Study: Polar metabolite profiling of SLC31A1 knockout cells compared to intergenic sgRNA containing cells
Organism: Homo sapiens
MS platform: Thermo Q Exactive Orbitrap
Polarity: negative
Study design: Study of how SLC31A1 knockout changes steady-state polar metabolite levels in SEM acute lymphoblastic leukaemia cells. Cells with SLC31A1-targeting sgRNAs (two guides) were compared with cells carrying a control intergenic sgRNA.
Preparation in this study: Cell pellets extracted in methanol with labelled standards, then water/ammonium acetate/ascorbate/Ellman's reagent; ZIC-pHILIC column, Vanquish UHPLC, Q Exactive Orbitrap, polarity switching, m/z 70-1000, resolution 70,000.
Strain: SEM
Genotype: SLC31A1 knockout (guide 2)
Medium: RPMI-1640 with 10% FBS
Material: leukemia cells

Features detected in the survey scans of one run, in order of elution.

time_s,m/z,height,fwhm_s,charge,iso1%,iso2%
182,397.947,2.6e5,22,-,-,-
182,222.895,2.4e5,45,-,-,-
182,348.978,2.1e5,16,-,-,-
183,121.029,1.4e6,14,-,-,-
183,135.030,3.8e5,70,-,-,-
185,149.002,3.6e5,27,-,-,-
185,194.007,2.9e5,81,-,-,-
185,123.902,1.8e5,15,-,-,-
185,354.053,1.3e5,10,-,-,-
186,396.948,1.8e5,50,-,-,-
186,766.545,1.4e5,7,-,-,-
186,90.035,8.9e4,9,-,-,-
187,254.067,7.6e5,13,1,14,-
187,148.945,4.2e5,19,-,-,-
187,415.007,2.4e5,9,-,-,-
187,192.067,2.4e5,9,-,-,-
187,170.991,1.7e5,7,-,-,-
187,423.999,1.2e5,17,-,-,-
187,758.953,1.1e5,8,-,-,-
188,353.049,6.1e5,13,-,-,-
188,121.998,1.8e5,13,-,-,-
188,281.248,1.4e5,14,-,-,-
188,90.022,1.4e5,9,-,-,-
188,311.915,1.3e5,8,-,-,-
189,96.977,2.2e5,15,-,-,-
189,106.041,1.4e5,24,-,-,-
189,171.996,1.3e5,10,-,-,-
189,87.045,1.2e5,7,-,-,-
189,150.987,9.8e4,9,-,-,-
189,367.973,9.3e4,8,-,-,-
190,129.056,1.5e5,33,-,-,-
192,194.987,3.7e5,75,-,-,-
192,287.041,2.3e5,15,-,-,-
192,141.019,1.6e5,23,-,-,-
192,153.993,1.3e5,10,-,-,-
193,83.014,8.6e5,9,-,-,-
193,149.994,8.5e5,48,-,-,-
193,151.998,5.3e5,74,-,-,-
193,130.017,4.6e5,35,-,-,-
193,222.892,2.1e5,27,-,-,-
193,522.853,1.9e5,34,-,-,-
194,122.003,1.1e6,10,-,-,-
194,148.988,7.9e5,16,-,-,-
194,558.836,2.2e5,27,-,-,-
194,165.041,1.4e5,10,-,-,-
195,154.015,1.5e5,26,-,-,-
195,93.022,1.4e5,9,-,-,-
195,220.147,1.3e5,14,-,-,-
196,491.883,4.2e5,48,-,-,-
196,116.014,2.7e5,70,-,-,-
196,259.046,2.2e5,15,-,-,-
196,446.724,1.5e5,23,-,-,-
197,275.013,1.9e5,17,-,-,-
197,726.865,1.9e5,14,-,-,-
197,166.999,1.8e5,15,-,-,-
199,148.023,9.3e5,103,-,-,-
199,180.996,8.3e5,89,-,-,-
199,149.044,3.2e5,8,-,-,-
199,257.030,3.2e5,15,-,-,-
199,165.988,3.0e5,6,-,-,-
199,350.976,2.1e5,14,-,-,-
199,171.030,1.8e5,13,-,-,-
200,199.025,1.3e5,15,-,-,-
201,178.929,6.9e5,5,-,-,-
201,148.989,6.4e5,6,-,-,-
201,480.891,5.1e5,17,-,-,-
201,148.946,4.4e5,15,-,-,-
201,204.981,2.6e5,13,-,-,-
201,195.012,2.3e5,15,-,-,-
201,166.014,2.1e5,14,-,-,-
201,150.993,1.7e5,7,-,-,-
201,192.936,1.5e5,68,-,-,-
201,121.998,1.5e5,9,-,-,-
201,849.611,1.4e5,5,-,-,-
201,185.987,1.3e5,6,-,-,-
201,114.729,1.3e5,24,-,-,-
201,164.932,1.3e5,28,-,-,-
201,154.088,1.2e5,6,-,-,-
202,392.986,6.8e5,23,-,-,-
202,918.830,5.7e5,17,1,63,-
202,179.006,3.0e5,50,-,-,-
202,117.019,2.7e5,20,-,-,-
202,119.025,1.6e5,20,-,-,-
202,235.170,1.5e5,14,-,-,-
202,186.031,1.5e5,28,-,-,-
202,99.009,9.6e4,16,-,-,-
203,222.993,4.2e5,8,-,-,-
203,223.069,2.0e5,34,-,-,-
203,704.884,1.9e5,21,-,-,-
203,193.079,1.7e5,56,-,-,-
204,178.927,4.9e5,20,-,-,-
204,168.030,2.8e5,14,-,-,-
204,163.982,2.4e5,19,-,-,-
204,171.997,2.1e5,14,-,-,-
204,101.024,1.2e5,14,-,-,-
204,152.967,1.2e5,9,-,-,-
206,148.988,9.2e5,38,-,-,-
206,179.976,4.5e5,60,-,-,-
206,167.994,3.1e5,19,-,-,-
206,920.829,2.7e5,17,-,-,-
